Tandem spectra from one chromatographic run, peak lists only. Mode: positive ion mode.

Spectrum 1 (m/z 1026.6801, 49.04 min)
227.206=0.469 228.052=0.087 255.216=0.168 256.181=0.075 283.284=0.177 361.110=0.085 413.500=0.073 497.511=0.105 520.607=0.149 521.693=0.130 522.626=0.119 547.357=0.078 666.515=0.055 684.763=0.103 731.673=0.071 744.549=0.060 753.618=0.060 754.580=0.055 766.788=0.056 783.768=0.054 810.404=0.054 846.748=0.153 864.803=0.140 876.795=0.177 878.700=0.056 898.909=0.163 901.736=0.057 903.975=0.080 955.311=0.101 990.938=0.081 991.898=0.099 994.374=0.080 995.099=0.098 1006.913=0.059 1008.772=1.000 1009.739=0.539

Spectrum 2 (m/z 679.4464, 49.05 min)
124.999=0.025 133.086=0.023 149.059=0.025 184.073=1.000 185.076=0.142 205.159=0.025 417.217=0.079 439.202=0.083 455.197=0.051 493.250=0.067 495.264=0.119 511.260=0.452 549.312=0.101 551.327=0.029 567.322=0.437 605.373=0.066 623.384=0.181 661.436=0.025 679.438=0.044

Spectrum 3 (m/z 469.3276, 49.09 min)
169.175=0.082 199.201=0.056 203.233=0.073 217.176=0.060 227.248=0.047 241.196=0.050 259.299=0.054 267.298=0.223 282.271=0.048 315.386=0.053 325.271=0.080 329.267=0.743 330.162=0.068 340.342=0.058 367.376=0.051 399.359=0.049 408.504=0.051 409.376=0.338 410.470=0.069 411.357=0.104 412.455=0.050 413.330=0.108 423.497=0.091 425.419=0.066 427.497=0.068 433.499=0.116 439.760=0.055 441.531=0.045 451.467=1.000 452.413=0.633 453.223=0.049

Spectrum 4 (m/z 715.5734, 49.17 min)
183.995=1.000 184.823=0.026 531.619=0.024 655.519=0.174 656.553=0.115 697.667=0.159

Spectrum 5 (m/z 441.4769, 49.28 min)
129.066=0.073 149.157=0.037 189.180=0.056 203.197=0.080 215.239=0.024 221.249=0.025 231.145=0.334 235.250=0.025 237.080=0.025 269.261=0.160 273.313=0.233 283.276=0.093 287.212=0.057 301.365=0.055 309.276=0.044 311.300=0.050 315.149=0.132 323.310=0.035 326.399=0.048 327.362=0.113 329.338=0.032 341.375=0.060 352.699=0.024 367.324=0.101 381.372=0.134 383.427=0.054 385.282=0.069 394.465=0.051 397.488=0.029 399.447=0.079 405.428=0.061 409.431=0.068 413.375=0.041 423.399=1.000 424.505=0.278 432.974=0.083

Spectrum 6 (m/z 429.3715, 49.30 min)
149.086=0.020 165.058=0.074 173.028=0.126 186.960=0.027 201.089=0.974 208.989=0.031 219.092=0.078 243.154=0.087 318.866=0.168 341.055=1.000 342.067=0.025 359.049=0.057 373.251=0.027 401.493=0.023 411.371=0.142 412.379=0.025

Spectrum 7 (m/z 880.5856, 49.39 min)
184.011=1.000 184.884=0.025 283.241=0.069 284.287=0.032 287.040=0.074 568.606=0.026 577.573=0.032 624.611=0.037 625.594=0.062 693.595=0.024 697.693=0.023 767.514=0.025 774.509=0.023 779.587=0.025 790.280=0.021 793.579=0.099 794.577=0.026 795.656=0.041 821.680=0.022 822.678=0.042 844.778=0.037 848.419=0.060 851.619=0.024 862.614=0.084 863.350=0.104

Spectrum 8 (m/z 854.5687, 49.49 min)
184.025=1.000 544.465=0.024 568.503=0.033 599.702=0.037 671.682=0.034 753.737=0.043 767.626=0.085 769.668=0.032 794.625=0.081 795.679=0.204 796.817=0.021 836.769=0.069 837.731=0.108

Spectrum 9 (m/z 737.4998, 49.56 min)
143.952=0.055 146.982=0.128 184.073=0.742 185.077=0.130 194.075=0.059 234.835=0.054 280.759=0.048 283.983=0.054 506.060=0.059 554.490=1.000 605.378=0.147 639.436=0.162 647.414=0.079 661.440=0.133 678.478=0.390

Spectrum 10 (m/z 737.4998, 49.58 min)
184.081=0.100 185.139=0.025 255.222=0.029 377.353=0.024 439.479=0.021 453.230=0.025 481.507=0.062 482.531=0.031 483.551=0.037 527.530=0.021 551.636=0.084 552.687=0.645 554.642=0.063 596.560=0.258 606.564=0.036 607.535=0.021 618.607=0.027 625.687=0.033 639.599=0.165 644.505=0.024 647.570=0.053 648.960=0.030 661.824=0.065 663.024=0.029 663.874=0.036 676.754=0.025 677.791=0.127 678.606=1.000 679.548=0.918 680.656=0.031 681.601=0.058 691.647=0.062 701.721=0.040 718.910=0.102 719.784=0.248 720.745=0.122

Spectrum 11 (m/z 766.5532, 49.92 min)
183.978=0.151 372.396=0.048 373.375=0.043 579.651=0.062 580.688=0.045 581.691=0.086 597.658=0.022 623.683=0.022 624.478=0.029 625.601=0.720 661.581=0.031 679.505=1.000 680.492=0.032 706.528=0.041 707.507=0.073 708.726=0.079 720.671=0.053 730.647=0.024 731.617=0.021 747.832=0.021 748.677=0.109 749.579=0.388

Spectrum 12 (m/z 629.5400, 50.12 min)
203.153=0.025 204.201=0.023 269.229=0.040 270.237=0.049 271.193=0.035 341.357=0.514 342.345=1.000 343.335=0.609 344.293=0.025 396.447=0.024 611.582=0.039

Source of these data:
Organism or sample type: Homo sapiens
MS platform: LTQ Orbitrap Velos
Study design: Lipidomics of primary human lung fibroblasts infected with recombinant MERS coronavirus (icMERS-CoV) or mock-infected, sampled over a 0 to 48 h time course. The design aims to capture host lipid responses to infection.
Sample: time: 0 h; material: primary lung fibroblasts; treatment: mock infection (control); method: lipidomics LC-MS/MS, HSST3 column, positive mode
Data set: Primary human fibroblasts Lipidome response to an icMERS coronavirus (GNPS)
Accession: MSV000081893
